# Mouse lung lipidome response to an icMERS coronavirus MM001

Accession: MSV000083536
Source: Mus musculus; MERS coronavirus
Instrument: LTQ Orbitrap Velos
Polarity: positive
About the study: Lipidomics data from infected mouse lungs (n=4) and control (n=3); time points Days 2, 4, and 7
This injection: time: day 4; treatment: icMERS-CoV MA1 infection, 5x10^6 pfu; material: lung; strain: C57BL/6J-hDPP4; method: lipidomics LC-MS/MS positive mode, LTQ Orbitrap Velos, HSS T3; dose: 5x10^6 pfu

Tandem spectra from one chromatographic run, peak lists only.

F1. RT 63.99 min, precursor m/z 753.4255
        m/z  Intensität
=======================
   340.0680          18
   361.4427          36
   379.4257         100
   735.6323          12
   736.4885          43

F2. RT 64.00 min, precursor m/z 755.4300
        m/z  Intensität
=======================
   277.1310           2
   340.0861          12
   341.0770           7
   342.0486          20
   360.6697           2
   362.4321          15
   379.4485         100
   380.4688          60
   381.4623          82
   453.5424           4
   454.4042           7
   481.5610           9
   482.5149           6
   579.6873           2
   580.7881           3
   609.9208           2
   614.7804           8
   624.7473           9
   696.0491           2
   696.7115           5
   697.5668           3
   736.7367          10
   737.8228          32
   738.5264          97

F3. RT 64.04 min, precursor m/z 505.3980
        m/z  Intensität
=======================
   151.1958           5
   183.2114           3
   193.0306           5
   193.9294           6
   251.2595           4
   264.1955           5
   281.2233           4
   283.1366           5
   309.3493           4
   323.3704           7
   337.3886           5
   339.2908           6
   341.3838           4
   353.3900           6
   381.3242           5
   393.3623           4
   405.2805           3
   419.4886           4
   427.2703           4
   428.4317           4
   435.2553           4
   447.4000           4
   459.9047           5
   463.4177           3
   468.3537           4
   472.5601           4
   487.5239         100
   496.9714           9

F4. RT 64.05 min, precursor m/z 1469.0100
        m/z  Intensität
=======================
   349.1441          23
   573.7076          19
   599.5367          30
   613.6329          21
   666.5396          16
   734.7653         100
   749.8080          16
   787.8878          26
   809.7612          18
   817.7679          16
   819.9375          15
   852.7842          21
   870.7639          19
   878.2792          33
   884.8606          25
   891.8541          21
   896.5883          24
   917.9556          16
   961.2162          15
  1003.6836          16
  1052.9232          17
  1313.7136          54
  1324.2261          14
  1389.3799          14
  1419.3772          25
  1450.4867          31
  1452.1388          19
  1459.8627          37

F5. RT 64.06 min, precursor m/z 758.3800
        m/z  Intensität
=======================
   184.1248         100
   185.1769           3
   281.1152          17
   339.4040           4
   341.1468           4
   364.3267          19
   367.4478          13
   390.3722           9
   392.4160          50
   420.4290          23
   429.2158          10
   496.5203           2
   503.2086          19
   617.8446           5
   697.7012           3
   698.6719          11
   699.7181           5
   740.0258          11
   740.8538          29
   741.6801           4

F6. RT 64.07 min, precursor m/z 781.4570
        m/z  Intensität
=======================
   184.0223          15
   362.3136           6
   364.3770           8
   389.4135          19
   390.3905          19
   392.3540          61
   393.3534          39
   420.4120          27
   421.3948          18
   479.4539          21
   481.4871          17
   482.4928          24
   605.6657           8
   606.6553          14
   639.6395           9
   640.7324          23
   654.8481           9
   655.7645          24
   656.7778         100
   657.7737          32
   683.6819           7
   721.5841          29
   722.6343          41
   737.6796          12
   738.7209           9
   762.9506          15
   763.7924          55
   764.7067          14

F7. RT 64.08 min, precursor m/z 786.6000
        m/z  Intensität
=======================
   184.0987         100
   185.0024           4
   449.5150           3
   645.7378          22
   726.6381           3
   767.9164           3
   768.8301           7

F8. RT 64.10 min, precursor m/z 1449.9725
        m/z  Intensität
=======================
   297.3308          29
   599.7185          50
   797.7015          17
   806.8242          16
   813.0168          34
   843.6771          34
   847.6273          18
   850.0427          19
   866.3809          29
   872.7438          25
   874.6177          22
   876.7014          18
   960.1874          16
  1016.0212          30
  1046.9231          18
  1095.7238          43
  1114.0969          16
  1146.2323          16
  1151.4005          18
  1169.9512          41
  1185.0012          16
  1187.9401          25
  1216.3286          49
  1352.2982          46
  1390.6555          64
  1431.3906          49
  1432.2490         100
  1433.6738          64

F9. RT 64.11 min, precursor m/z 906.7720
        m/z  Intensität
=======================
   277.3296           2
   467.4853           7
   491.5870          13
   493.5358           6
   577.6261          23
   587.6974           2
   589.6106          32
   615.6081          35
   747.7513          27
   757.8323           2
   788.8319          28
   789.7732           2
   853.8749          13
   871.2660          16
   871.9103         100
   888.9496          35
   889.9055           5

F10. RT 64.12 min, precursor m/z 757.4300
        m/z  Intensität
=======================
   184.1812          23
   266.2229           4
   340.1068           5
   342.2187          16
   343.1146           5
   380.4435          70
   382.4414          18
   383.4578          10
   391.4053          10
   483.3896           8
   501.5355          11
   555.0232           4
   573.6907          14
   574.6267          12
   616.8184           6
   625.0403           5
   625.8754          10
   626.8602           7
   669.8365           4
   697.6761          73
   698.6901          50
   699.7322          10
   721.8333          11
   722.6554           5
   739.0674          37
   739.8868          63
   740.5540         100
   748.1617          11

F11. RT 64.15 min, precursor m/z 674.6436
        m/z  Intensität
=======================
   337.3899           3
   364.4094           2
   391.4252           3
   587.7112           2
   614.7206           4
   615.6540           2
   616.7415           5
   638.7399           5
   639.6470           4
   646.8526           2
   656.7632         100
   657.6848          35
   658.5960           2

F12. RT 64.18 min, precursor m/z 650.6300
        m/z  Intensität
=======================
   184.0733           7
   266.2839          11
   284.2947          25
   302.3052           9
   366.3730           2
   614.6208           6
   632.6332         100
